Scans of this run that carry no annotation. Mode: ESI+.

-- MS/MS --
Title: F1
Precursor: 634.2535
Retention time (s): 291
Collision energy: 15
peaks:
531.190 / 159
532.203 / 24
533.180 / 21
533.193 / 49
547.186 / 999
548.188 / 216
549.188 / 179
550.182 / 29
577.234 / 23
634.253 / 459

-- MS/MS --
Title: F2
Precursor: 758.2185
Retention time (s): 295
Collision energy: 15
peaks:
147.066 / 254
184.074 / 876
207.033 / 193
221.084 / 269
281.051 / 999
282.054 / 176
341.017 / 423
342.018 / 192
355.069 / 158
415.037 / 178

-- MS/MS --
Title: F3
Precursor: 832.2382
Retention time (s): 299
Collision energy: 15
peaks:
147.065 / 176
184.073 / 312
207.033 / 187
221.083 / 477
267.000 / 475
281.051 / 851
282.052 / 220
341.016 / 179
355.070 / 999
356.070 / 328

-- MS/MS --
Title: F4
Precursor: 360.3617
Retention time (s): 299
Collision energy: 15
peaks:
119.087 / 159
120.093 / 46
122.069 / 59
147.081 / 47
268.298 / 677
269.299 / 52
269.306 / 89
281.135 / 46
295.099 / 51
360.360 / 999

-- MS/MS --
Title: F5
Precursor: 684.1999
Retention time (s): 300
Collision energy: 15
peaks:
147.065 / 437
207.033 / 411
221.084 / 528
266.997 / 314
341.012 / 325
341.018 / 999
342.019 / 293
355.070 / 433
400.985 / 225
429.088 / 533

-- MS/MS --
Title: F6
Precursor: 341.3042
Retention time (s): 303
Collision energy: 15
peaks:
135.119 / 45
136.063 / 29
156.095 / 35
197.108 / 34
213.112 / 46
227.081 / 50
240.232 / 999
241.238 / 172
296.298 / 29
341.303 / 67

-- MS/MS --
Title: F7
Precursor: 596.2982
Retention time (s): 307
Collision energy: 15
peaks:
126.025 / 140
127.033 / 145
185.098 / 999
186.101 / 119
198.106 / 88
384.190 / 83
552.306 / 637
553.310 / 186
554.312 / 83
596.296 / 132

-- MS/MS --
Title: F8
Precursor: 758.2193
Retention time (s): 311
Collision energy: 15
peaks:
125.000 / 75
147.066 / 157
184.074 / 999
207.034 / 102
221.084 / 171
281.051 / 532
282.052 / 116
341.018 / 232
355.068 / 122
429.087 / 96

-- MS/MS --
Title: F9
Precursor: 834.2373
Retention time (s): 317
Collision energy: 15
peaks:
184.075 / 694
221.086 / 660
266.999 / 439
281.052 / 999
282.051 / 431
341.016 / 317
355.065 / 501
355.074 / 522
356.071 / 606
357.068 / 662

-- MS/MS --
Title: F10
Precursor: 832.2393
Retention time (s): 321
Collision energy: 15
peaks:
147.065 / 248
184.074 / 158
207.032 / 200
221.085 / 582
266.998 / 406
281.052 / 701
326.965 / 166
341.018 / 288
355.069 / 999
356.069 / 275

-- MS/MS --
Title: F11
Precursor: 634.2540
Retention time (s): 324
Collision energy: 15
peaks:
248.941 / 33
531.185 / 94
531.196 / 120
532.185 / 42
532.197 / 41
547.186 / 999
548.188 / 300
549.181 / 128
549.195 / 39
634.254 / 436

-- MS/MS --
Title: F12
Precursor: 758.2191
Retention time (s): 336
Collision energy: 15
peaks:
147.066 / 279
184.073 / 722
207.033 / 175
221.085 / 261
281.051 / 999
282.051 / 247
326.964 / 172
341.017 / 530
355.069 / 229
415.036 / 238

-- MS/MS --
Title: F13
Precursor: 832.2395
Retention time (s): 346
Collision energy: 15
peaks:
184.073 / 210
221.084 / 509
266.996 / 123
267.002 / 243
281.051 / 748
282.049 / 122
341.018 / 261
355.070 / 999
356.067 / 181
357.067 / 209

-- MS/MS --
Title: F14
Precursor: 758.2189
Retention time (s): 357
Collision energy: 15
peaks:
147.066 / 248
184.073 / 419
207.032 / 191
221.086 / 301
281.051 / 999
282.051 / 315
283.049 / 153
341.018 / 366
355.068 / 184
429.091 / 165

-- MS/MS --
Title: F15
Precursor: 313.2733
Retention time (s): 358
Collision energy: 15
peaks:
109.103 / 752
110.062 / 557
133.103 / 718
145.100 / 999
197.071 / 627
239.105 / 673
257.138 / 639
262.112 / 889
298.117 / 616
313.271 / 965

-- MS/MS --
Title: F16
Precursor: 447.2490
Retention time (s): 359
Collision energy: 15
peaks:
141.071 / 40
149.024 / 78
153.015 / 47
169.065 / 56
243.066 / 55
245.075 / 52
271.061 / 999
272.063 / 185
393.205 / 45
402.372 / 44

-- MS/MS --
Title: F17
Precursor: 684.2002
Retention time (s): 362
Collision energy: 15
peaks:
147.065 / 193
207.031 / 341
221.081 / 228
267.000 / 213
341.017 / 999
342.017 / 243
355.068 / 379
400.984 / 235
429.088 / 428
608.304 / 198

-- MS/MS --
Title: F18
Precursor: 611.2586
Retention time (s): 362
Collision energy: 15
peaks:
147.068 / 193
221.085 / 477
222.087 / 167
266.996 / 271
267.997 / 360
281.049 / 417
281.055 / 182
355.071 / 598
357.067 / 172
611.259 / 999

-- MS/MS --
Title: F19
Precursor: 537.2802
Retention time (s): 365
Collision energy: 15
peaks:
147.067 / 231
155.010 / 330
221.089 / 246
281.050 / 999
282.055 / 407
313.272 / 951
313.281 / 361
451.198 / 240
460.254 / 567
494.240 / 237

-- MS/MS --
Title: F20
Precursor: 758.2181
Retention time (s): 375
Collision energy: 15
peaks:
147.066 / 299
184.073 / 496
207.033 / 260
221.084 / 285
281.050 / 999
282.051 / 242
326.963 / 181
341.018 / 569
355.068 / 205
429.087 / 188

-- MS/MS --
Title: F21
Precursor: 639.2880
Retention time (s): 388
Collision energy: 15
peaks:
184.077 / 160
237.986 / 152
283.020 / 139
283.261 / 207
383.255 / 93
424.003 / 81
463.210 / 126
463.225 / 290
545.344 / 89
639.291 / 999

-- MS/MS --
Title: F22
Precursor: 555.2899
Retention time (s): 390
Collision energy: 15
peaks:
137.048 / 35
155.010 / 108
159.028 / 999
174.995 / 21
291.069 / 660
313.273 / 160
314.275 / 31

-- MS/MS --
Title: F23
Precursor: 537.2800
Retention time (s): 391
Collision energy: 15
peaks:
110.033 / 98
119.034 / 61
137.046 / 999
138.050 / 59
155.010 / 91
184.077 / 72
281.050 / 55
282.051 / 63
313.271 / 175
313.278 / 127

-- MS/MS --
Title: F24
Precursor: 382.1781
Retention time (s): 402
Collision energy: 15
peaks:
125.017 / 82
126.025 / 302
127.032 / 66
157.067 / 33
170.074 / 25
185.098 / 999
186.101 / 114
187.094 / 42
338.190 / 23

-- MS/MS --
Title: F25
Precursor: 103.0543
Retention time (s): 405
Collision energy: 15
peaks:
103.054 / 999

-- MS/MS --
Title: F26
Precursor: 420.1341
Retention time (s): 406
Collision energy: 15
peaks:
163.981 / 176
179.977 / 106
207.970 / 376
208.029 / 147
223.054 / 500
267.045 / 77
333.065 / 999
334.070 / 147
335.060 / 75
420.134 / 159

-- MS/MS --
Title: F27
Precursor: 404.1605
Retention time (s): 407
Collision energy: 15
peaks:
148.005 / 260
164.001 / 305
165.009 / 140
191.993 / 144
191.998 / 453
192.053 / 144
207.080 / 430
301.098 / 414
317.092 / 999
318.097 / 258

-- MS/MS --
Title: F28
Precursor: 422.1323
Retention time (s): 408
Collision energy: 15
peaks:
120.083 / 203
158.108 / 128
163.977 / 121
173.098 / 124
180.980 / 103
209.967 / 217
225.050 / 464
269.043 / 245
334.071 / 233
335.065 / 999

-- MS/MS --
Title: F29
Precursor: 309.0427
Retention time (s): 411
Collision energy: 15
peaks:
115.057 / 729
133.076 / 729
135.117 / 761
136.076 / 999
145.100 / 922
172.088 / 809
241.169 / 761
267.001 / 909
268.001 / 745
283.182 / 777

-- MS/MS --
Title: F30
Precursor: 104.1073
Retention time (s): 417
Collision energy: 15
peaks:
104.109 / 999

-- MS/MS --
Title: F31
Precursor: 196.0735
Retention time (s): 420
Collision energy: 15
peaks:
108.080 / 979
124.110 / 460
125.042 / 340
128.062 / 420
142.083 / 460
152.063 / 360
152.128 / 819
158.071 / 879
181.098 / 999
196.070 / 979

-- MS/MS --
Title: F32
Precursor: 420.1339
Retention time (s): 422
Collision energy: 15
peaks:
163.980 / 88
207.967 / 98
207.973 / 52
208.030 / 64
223.054 / 333
317.069 / 66
333.066 / 999
334.069 / 168
335.063 / 135
420.134 / 147

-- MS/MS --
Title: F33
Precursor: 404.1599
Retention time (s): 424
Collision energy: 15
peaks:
148.007 / 265
164.002 / 235
165.010 / 192
191.997 / 160
192.059 / 167
207.079 / 283
246.181 / 107
301.099 / 149
317.092 / 999
318.094 / 95

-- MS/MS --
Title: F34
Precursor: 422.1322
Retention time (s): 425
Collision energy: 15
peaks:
165.976 / 143
209.967 / 218
223.052 / 232
224.052 / 144
225.051 / 573
334.069 / 999
335.055 / 306
335.066 / 841
335.075 / 202
422.135 / 125

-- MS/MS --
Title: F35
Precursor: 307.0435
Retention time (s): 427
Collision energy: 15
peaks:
130.063 / 482
175.001 / 999
190.989 / 327
191.960 / 402
198.118 / 399
208.244 / 333
216.121 / 499
251.108 / 361
303.289 / 339
307.041 / 823

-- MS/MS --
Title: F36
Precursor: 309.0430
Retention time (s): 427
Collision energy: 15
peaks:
110.047 / 895
134.117 / 999
144.078 / 592
176.096 / 578
181.009 / 581
181.084 / 534
196.107 / 500
205.130 / 488
225.120 / 534
268.267 / 628

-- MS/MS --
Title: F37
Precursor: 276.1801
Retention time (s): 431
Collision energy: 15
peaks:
120.081 / 44
128.063 / 47
129.071 / 64
171.038 / 92
173.051 / 159
175.012 / 48
183.035 / 60
201.046 / 999
202.048 / 63
219.059 / 67

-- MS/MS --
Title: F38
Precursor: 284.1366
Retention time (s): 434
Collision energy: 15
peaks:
114.091 / 543
123.083 / 692
144.104 / 999
160.063 / 759
166.085 / 759
180.958 / 611
185.094 / 583
186.101 / 773
211.127 / 611
225.136 / 556

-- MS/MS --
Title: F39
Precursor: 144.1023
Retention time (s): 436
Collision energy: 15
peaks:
102.055 / 17
144.102 / 999

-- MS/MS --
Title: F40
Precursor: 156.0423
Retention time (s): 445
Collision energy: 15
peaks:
110.044 / 148
112.117 / 200
115.054 / 200
127.082 / 182
132.085 / 278
141.072 / 171
143.070 / 171
151.055 / 261
156.040 / 999

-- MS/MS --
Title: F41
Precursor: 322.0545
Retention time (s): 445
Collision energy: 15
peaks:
123.055 / 409
133.044 / 397
190.008 / 470
190.988 / 915
206.159 / 409
264.117 / 397
294.939 / 638
305.191 / 505
311.081 / 518
322.051 / 999

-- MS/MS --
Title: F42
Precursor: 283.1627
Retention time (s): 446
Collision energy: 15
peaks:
109.053 / 41
110.035 / 193
134.045 / 27
135.030 / 633
140.069 / 167
152.057 / 999
153.058 / 74
153.062 / 35
166.085 / 597
167.088 / 46

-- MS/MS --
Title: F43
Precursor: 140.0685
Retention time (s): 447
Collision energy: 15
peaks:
99.997 / 629
100.031 / 555
102.126 / 555
110.066 / 518
113.011 / 555
122.853 / 555
130.051 / 999
132.907 / 700
134.879 / 518

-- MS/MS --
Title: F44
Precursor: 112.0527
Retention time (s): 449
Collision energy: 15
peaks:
112.055 / 999

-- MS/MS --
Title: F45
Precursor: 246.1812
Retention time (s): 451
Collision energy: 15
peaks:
100.074 / 132
100.078 / 145
117.102 / 999
118.089 / 106
138.079 / 42
139.173 / 40
143.014 / 72
188.005 / 64
201.159 / 117
246.180 / 367

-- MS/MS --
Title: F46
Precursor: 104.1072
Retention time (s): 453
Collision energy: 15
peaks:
104.106 / 999
104.285 / 89

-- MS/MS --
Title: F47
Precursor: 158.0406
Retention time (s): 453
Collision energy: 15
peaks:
101.017 / 999
105.067 / 500
115.054 / 785
118.061 / 500
129.152 / 500
130.068 / 428
141.070 / 357

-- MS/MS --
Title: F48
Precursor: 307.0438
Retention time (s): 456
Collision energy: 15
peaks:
106.064 / 626
116.018 / 711
146.943 / 728
163.067 / 999
166.084 / 610
203.099 / 576
223.104 / 593
262.183 / 895
268.965 / 711
289.993 / 593

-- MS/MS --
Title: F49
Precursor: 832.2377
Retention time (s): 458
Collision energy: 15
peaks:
221.085 / 634
266.998 / 542
281.051 / 999
282.046 / 240
341.014 / 441
355.064 / 704
355.072 / 972
356.070 / 376
401.983 / 285
832.230 / 305

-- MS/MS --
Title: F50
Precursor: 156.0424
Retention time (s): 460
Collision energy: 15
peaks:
112.061 / 999
115.052 / 621
116.062 / 355
127.047 / 422
128.053 / 688

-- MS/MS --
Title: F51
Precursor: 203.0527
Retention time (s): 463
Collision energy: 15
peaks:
101.019 / 772
101.111 / 568
158.041 / 477
159.115 / 477
160.073 / 362
161.131 / 454
185.048 / 431
188.083 / 999
189.092 / 659

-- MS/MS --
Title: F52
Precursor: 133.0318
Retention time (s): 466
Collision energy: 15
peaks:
110.035 / 999
121.087 / 681

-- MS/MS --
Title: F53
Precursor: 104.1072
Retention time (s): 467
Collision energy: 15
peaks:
102.967 / 34
104.058 / 26
104.069 / 24
104.108 / 999

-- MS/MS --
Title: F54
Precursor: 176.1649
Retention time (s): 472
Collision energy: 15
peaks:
108.136 / 342
113.988 / 342
123.938 / 999
134.098 / 644
141.880 / 289
148.095 / 657
148.890 / 394
153.099 / 276
172.107 / 368
172.887 / 381

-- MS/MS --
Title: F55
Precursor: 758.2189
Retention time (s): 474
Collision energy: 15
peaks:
147.065 / 500
184.074 / 533
221.083 / 319
281.046 / 536
281.054 / 999
282.053 / 394
283.052 / 243
341.014 / 815
355.066 / 223
503.106 / 302

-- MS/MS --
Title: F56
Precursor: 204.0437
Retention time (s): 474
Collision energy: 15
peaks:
101.017 / 384
162.092 / 77
165.114 / 135
174.088 / 67
176.110 / 321
177.119 / 172
178.122 / 251
190.083 / 78
192.139 / 999
193.146 / 293

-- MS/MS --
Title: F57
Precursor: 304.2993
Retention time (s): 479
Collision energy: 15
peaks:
129.149 / 120
150.051 / 99
212.237 / 999
212.244 / 225
213.242 / 204
216.122 / 153
270.090 / 122
302.185 / 182
304.295 / 917
304.304 / 487

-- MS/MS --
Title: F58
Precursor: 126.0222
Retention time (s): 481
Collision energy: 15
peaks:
108.012 / 999
109.039 / 326
112.999 / 449
126.025 / 847

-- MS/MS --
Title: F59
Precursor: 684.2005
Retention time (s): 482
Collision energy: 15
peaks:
147.065 / 366
207.032 / 463
221.085 / 605
266.999 / 353
281.050 / 460
310.959 / 365
341.019 / 999
342.018 / 408
429.086 / 422
435.978 / 363

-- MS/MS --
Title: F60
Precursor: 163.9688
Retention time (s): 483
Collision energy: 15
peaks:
110.085 / 311
119.063 / 344
120.083 / 999
120.104 / 917
121.076 / 293
124.022 / 393
127.057 / 852

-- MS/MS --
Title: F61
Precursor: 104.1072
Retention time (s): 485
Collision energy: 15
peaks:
104.106 / 999

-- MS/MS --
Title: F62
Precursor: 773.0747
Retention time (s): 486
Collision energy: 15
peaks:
148.004 / 999
149.005 / 46
150.003 / 26
273.019 / 548
275.019 / 25
398.032 / 468
399.035 / 44
400.025 / 33
523.046 / 186
524.050 / 35

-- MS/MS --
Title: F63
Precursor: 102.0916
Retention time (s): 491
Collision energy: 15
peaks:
102.092 / 999

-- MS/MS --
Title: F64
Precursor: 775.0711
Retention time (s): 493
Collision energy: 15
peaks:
148.003 / 999
150.001 / 134
273.017 / 411
274.021 / 82
275.013 / 97
275.021 / 65
398.030 / 320
399.041 / 64
400.029 / 238
525.039 / 136

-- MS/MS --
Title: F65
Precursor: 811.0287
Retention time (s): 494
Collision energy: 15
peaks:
185.960 / 999
187.956 / 58
187.962 / 55
310.971 / 665
435.976 / 208
435.988 / 297
436.980 / 72
437.991 / 46
560.988 / 49
733.123 / 38

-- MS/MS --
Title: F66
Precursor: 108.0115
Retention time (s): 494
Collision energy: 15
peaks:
102.275 / 999

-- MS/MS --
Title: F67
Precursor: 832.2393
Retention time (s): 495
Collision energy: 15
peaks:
147.066 / 159
185.960 / 326
221.085 / 357
281.051 / 505
282.051 / 145
332.956 / 999
355.066 / 440
355.076 / 245
457.959 / 326
582.979 / 159

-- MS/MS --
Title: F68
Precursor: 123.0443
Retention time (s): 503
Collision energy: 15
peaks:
108.010 / 190
123.044 / 999

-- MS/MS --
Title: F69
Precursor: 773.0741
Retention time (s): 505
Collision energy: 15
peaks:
148.004 / 999
150.000 / 26
273.018 / 555
274.022 / 39
275.014 / 65
398.032 / 436
399.037 / 36
400.029 / 48
523.044 / 158

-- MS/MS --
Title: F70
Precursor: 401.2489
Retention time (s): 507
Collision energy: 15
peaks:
110.071 / 224
122.071 / 999
123.078 / 243
147.992 / 114
149.081 / 71
150.993 / 58
175.119 / 155
275.000 / 60
275.008 / 116
401.248 / 64

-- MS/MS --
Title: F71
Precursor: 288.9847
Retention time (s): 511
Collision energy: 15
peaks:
107.062 / 72
112.114 / 103
119.049 / 368
147.044 / 750
150.091 / 75
163.970 / 999
164.966 / 58
204.101 / 175
227.102 / 63
274.138 / 65

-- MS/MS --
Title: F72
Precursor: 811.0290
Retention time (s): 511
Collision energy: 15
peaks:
126.021 / 109
185.959 / 999
187.956 / 77
310.973 / 608
312.977 / 52
435.972 / 107
435.987 / 390
436.985 / 46
437.982 / 45
560.998 / 47

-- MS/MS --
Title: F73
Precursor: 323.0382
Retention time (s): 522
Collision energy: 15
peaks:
110.073 / 999
123.045 / 701
134.061 / 708
156.075 / 550
164.072 / 686
203.775 / 656
221.061 / 445
263.118 / 633
270.265 / 663
323.041 / 583

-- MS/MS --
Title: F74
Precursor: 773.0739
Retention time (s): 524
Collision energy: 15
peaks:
148.004 / 999
150.001 / 38
273.018 / 649
275.015 / 56
398.032 / 592
399.034 / 58
400.029 / 80
523.046 / 215
525.042 / 40

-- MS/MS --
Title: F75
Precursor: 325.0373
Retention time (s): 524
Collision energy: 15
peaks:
110.071 / 678
120.080 / 774
132.078 / 805
134.098 / 848
139.032 / 646
147.987 / 999
147.994 / 677
181.044 / 678
184.078 / 708
189.101 / 996

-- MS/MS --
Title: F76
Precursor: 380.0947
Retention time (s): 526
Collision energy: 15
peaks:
110.070 / 350
126.024 / 270
135.077 / 194
171.176 / 217
185.099 / 387
203.054 / 799
217.066 / 214
260.054 / 297
292.129 / 231
380.093 / 999

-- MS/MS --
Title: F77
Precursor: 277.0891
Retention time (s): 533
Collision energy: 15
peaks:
112.039 / 247
127.033 / 308
171.036 / 85
183.035 / 113
201.046 / 999
202.050 / 92
216.118 / 105
216.124 / 220
244.117 / 118
258.133 / 96

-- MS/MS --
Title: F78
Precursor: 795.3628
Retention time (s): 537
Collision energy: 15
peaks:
265.172 / 47
561.358 / 46
635.309 / 54
663.324 / 52
681.314 / 46
737.439 / 48
778.324 / 66
778.342 / 164
779.333 / 78
795.363 / 999

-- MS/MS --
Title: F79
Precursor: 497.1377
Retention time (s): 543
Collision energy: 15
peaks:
127.033 / 58
164.989 / 256
180.983 / 133
186.106 / 221
208.978 / 54
209.038 / 61
224.062 / 83
268.052 / 999
269.054 / 96
270.049 / 110

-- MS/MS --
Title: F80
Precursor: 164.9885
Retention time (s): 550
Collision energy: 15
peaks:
109.072 / 627
112.043 / 488
122.048 / 720
124.010 / 534
126.027 / 627
134.077 / 441
135.053 / 651
137.018 / 999
139.050 / 767
151.121 / 441

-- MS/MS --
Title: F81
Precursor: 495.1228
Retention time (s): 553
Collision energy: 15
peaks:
164.989 / 507
180.982 / 238
184.075 / 126
186.106 / 205
207.022 / 335
268.052 / 999
304.993 / 373
320.987 / 254
392.061 / 188
408.055 / 252

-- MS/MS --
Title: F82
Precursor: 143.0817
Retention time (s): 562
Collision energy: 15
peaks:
100.071 / 49
101.073 / 69
103.056 / 65
103.953 / 78
143.080 / 999

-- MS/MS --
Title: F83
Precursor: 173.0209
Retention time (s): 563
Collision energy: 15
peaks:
112.074 / 300
117.056 / 613
117.060 / 276
139.028 / 380
144.080 / 999
148.908 / 300
156.138 / 358
160.089 / 460

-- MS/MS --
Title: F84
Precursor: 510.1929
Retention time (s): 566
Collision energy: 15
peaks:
126.025 / 201
149.083 / 144
167.092 / 163
185.098 / 999
186.103 / 171
253.110 / 116
281.107 / 294
392.222 / 75
392.232 / 101
423.126 / 87

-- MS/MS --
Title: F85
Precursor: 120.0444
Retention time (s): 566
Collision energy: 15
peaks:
102.095 / 599
107.076 / 999

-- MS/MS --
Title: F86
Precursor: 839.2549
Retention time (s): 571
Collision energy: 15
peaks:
176.877 / 999
217.139 / 419
226.117 / 622
281.897 / 764
292.872 / 450
363.986 / 499
811.419 / 437
826.133 / 518
828.806 / 388
832.058 / 376

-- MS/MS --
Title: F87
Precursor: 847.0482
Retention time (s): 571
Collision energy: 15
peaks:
129.103 / 512
136.077 / 474
176.877 / 953
243.943 / 589
363.990 / 999
380.969 / 330
679.334 / 342
761.314 / 463
764.896 / 369
845.341 / 457

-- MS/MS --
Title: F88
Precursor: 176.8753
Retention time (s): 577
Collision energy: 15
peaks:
104.050 / 128
134.882 / 137
138.102 / 170
148.076 / 307
152.062 / 366
176.875 / 999

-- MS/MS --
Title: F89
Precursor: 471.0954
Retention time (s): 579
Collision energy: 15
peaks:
176.876 / 999
178.874 / 410
471.097 / 97

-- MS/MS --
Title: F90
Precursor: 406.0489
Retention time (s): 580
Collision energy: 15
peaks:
150.920 / 339
176.877 / 999
177.117 / 358
189.908 / 691
244.896 / 311
249.008 / 452
303.026 / 433
307.041 / 311
319.036 / 349
406.045 / 341

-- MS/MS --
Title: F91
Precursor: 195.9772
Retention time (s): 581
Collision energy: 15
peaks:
102.861 / 461
105.996 / 492
108.910 / 751
142.032 / 553
145.945 / 999
170.822 / 692
172.184 / 569
189.039 / 661
190.925 / 569
190.934 / 845

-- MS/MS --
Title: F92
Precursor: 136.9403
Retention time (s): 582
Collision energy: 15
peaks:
110.036 / 899
120.018 / 999

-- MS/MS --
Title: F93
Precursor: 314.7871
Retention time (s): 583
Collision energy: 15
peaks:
176.876 / 999
177.874 / 24
178.871 / 82
178.878 / 59

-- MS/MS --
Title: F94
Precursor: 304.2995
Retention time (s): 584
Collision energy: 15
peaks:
176.873 / 73
212.237 / 999
213.236 / 130
213.243 / 134
246.008 / 67
247.918 / 49
250.810 / 71
286.952 / 53
302.129 / 86
304.298 / 691

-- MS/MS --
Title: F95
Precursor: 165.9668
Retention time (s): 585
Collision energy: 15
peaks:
100.052 / 599
100.057 / 645
101.115 / 415
102.012 / 430
112.068 / 722
113.000 / 676
129.978 / 999
134.938 / 676
148.012 / 522
153.147 / 630

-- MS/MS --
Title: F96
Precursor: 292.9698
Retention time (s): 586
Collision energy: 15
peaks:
105.072 / 171
135.995 / 130
153.063 / 301
165.966 / 999
167.969 / 130
191.122 / 122
230.139 / 415
236.771 / 236
247.777 / 293
271.740 / 317

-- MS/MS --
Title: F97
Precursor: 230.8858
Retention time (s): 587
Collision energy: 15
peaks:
150.947 / 783
153.065 / 999
153.075 / 513
173.054 / 486
215.029 / 648

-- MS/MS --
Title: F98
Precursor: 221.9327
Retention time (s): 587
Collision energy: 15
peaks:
120.082 / 863
138.091 / 726
143.637 / 681
163.169 / 999

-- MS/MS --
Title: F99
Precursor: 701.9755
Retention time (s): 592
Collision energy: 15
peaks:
176.875 / 690
178.871 / 63
178.874 / 105
316.958 / 50
452.698 / 130
452.886 / 43
454.692 / 37
507.052 / 99
508.669 / 79
701.974 / 999

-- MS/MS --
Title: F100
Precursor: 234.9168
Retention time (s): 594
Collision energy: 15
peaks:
137.112 / 917
140.926 / 702
149.061 / 459
199.052 / 999

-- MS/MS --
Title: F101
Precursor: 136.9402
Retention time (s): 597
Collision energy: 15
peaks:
109.042 / 916
110.912 / 853
112.154 / 645
114.068 / 666
119.085 / 645
120.845 / 687
120.921 / 562
122.938 / 999
127.997 / 603
128.870 / 916

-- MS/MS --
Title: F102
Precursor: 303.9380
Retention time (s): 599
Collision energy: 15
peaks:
108.095 / 61
121.918 / 61
160.203 / 75
167.965 / 51
207.983 / 48
212.237 / 999
213.239 / 274
243.920 / 214
244.916 / 61
245.919 / 76

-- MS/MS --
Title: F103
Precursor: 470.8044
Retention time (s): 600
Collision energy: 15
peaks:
176.876 / 999
178.874 / 219

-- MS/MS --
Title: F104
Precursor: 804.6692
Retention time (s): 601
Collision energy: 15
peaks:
176.875 / 999
178.873 / 136
314.787 / 409
316.786 / 84
370.753 / 85
412.764 / 265
414.759 / 59
452.698 / 69
454.698 / 50
510.740 / 72

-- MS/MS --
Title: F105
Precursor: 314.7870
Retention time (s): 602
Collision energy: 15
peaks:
128.848 / 20
176.875 / 999
178.874 / 184
192.790 / 25
213.063 / 20
286.035 / 26

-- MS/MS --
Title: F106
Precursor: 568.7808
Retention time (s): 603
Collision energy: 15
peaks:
176.875 / 999
178.873 / 213

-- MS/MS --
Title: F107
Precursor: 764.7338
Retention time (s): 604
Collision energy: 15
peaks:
176.876 / 999
178.870 / 52
178.875 / 78
314.789 / 22
370.815 / 29
412.767 / 27

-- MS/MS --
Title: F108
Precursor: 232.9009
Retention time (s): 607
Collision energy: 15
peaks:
124.056 / 920
132.882 / 736
135.063 / 841
163.939 / 421
173.053 / 473
176.132 / 447
177.023 / 631
188.115 / 999
199.070 / 473
223.247 / 552

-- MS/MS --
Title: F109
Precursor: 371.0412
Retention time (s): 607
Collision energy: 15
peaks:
119.034 / 49
119.038 / 51
136.062 / 999
137.064 / 50
176.875 / 863
178.875 / 208
351.243 / 23

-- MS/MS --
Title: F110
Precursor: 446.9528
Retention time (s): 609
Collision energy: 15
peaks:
153.040 / 433
176.875 / 999
206.081 / 274
219.926 / 229
246.186 / 216
254.945 / 197
259.192 / 242
279.951 / 210
387.968 / 460
419.940 / 216

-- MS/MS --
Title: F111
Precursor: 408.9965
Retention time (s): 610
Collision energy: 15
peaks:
176.876 / 999
178.046 / 50
203.051 / 59
260.930 / 46
267.148 / 54
299.182 / 60
318.936 / 63
320.010 / 53
349.201 / 63
365.160 / 89

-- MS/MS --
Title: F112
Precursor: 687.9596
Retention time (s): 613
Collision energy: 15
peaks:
150.089 / 99
176.874 / 659
342.018 / 121
344.012 / 114
358.101 / 108
421.787 / 117
452.701 / 158
477.053 / 135
477.144 / 102
687.959 / 999

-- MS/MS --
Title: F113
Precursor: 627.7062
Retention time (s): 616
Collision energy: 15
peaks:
110.072 / 224
176.878 / 210
178.872 / 207
222.991 / 250
248.892 / 176
315.094 / 216
423.177 / 245
537.202 / 295
558.773 / 219
627.713 / 999

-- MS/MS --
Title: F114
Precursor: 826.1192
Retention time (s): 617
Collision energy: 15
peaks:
176.877 / 112
250.093 / 558
251.096 / 257
477.054 / 789
478.059 / 999
479.050 / 253
479.060 / 269
480.059 / 156
826.107 / 71
826.124 / 161

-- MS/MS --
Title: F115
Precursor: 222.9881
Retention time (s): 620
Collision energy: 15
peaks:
122.059 / 514
128.049 / 568
137.108 / 460
147.973 / 460
149.070 / 893
149.110 / 568
165.065 / 595
208.138 / 541
217.043 / 839
220.260 / 999

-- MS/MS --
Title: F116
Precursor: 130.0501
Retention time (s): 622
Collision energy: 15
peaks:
130.049 / 999

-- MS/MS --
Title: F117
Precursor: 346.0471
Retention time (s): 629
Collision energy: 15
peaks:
100.078 / 111
105.068 / 129
121.920 / 104
136.058 / 177
136.063 / 999
137.065 / 104
203.078 / 93
255.082 / 100
256.258 / 97
329.066 / 97

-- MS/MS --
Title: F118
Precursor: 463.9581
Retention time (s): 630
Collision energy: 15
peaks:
155.082 / 285
169.110 / 240
186.106 / 305
222.990 / 260
232.143 / 255
286.113 / 325
362.207 / 385
384.006 / 999
385.005 / 385
446.256 / 245

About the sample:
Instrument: Waters SYNAPT G2-S
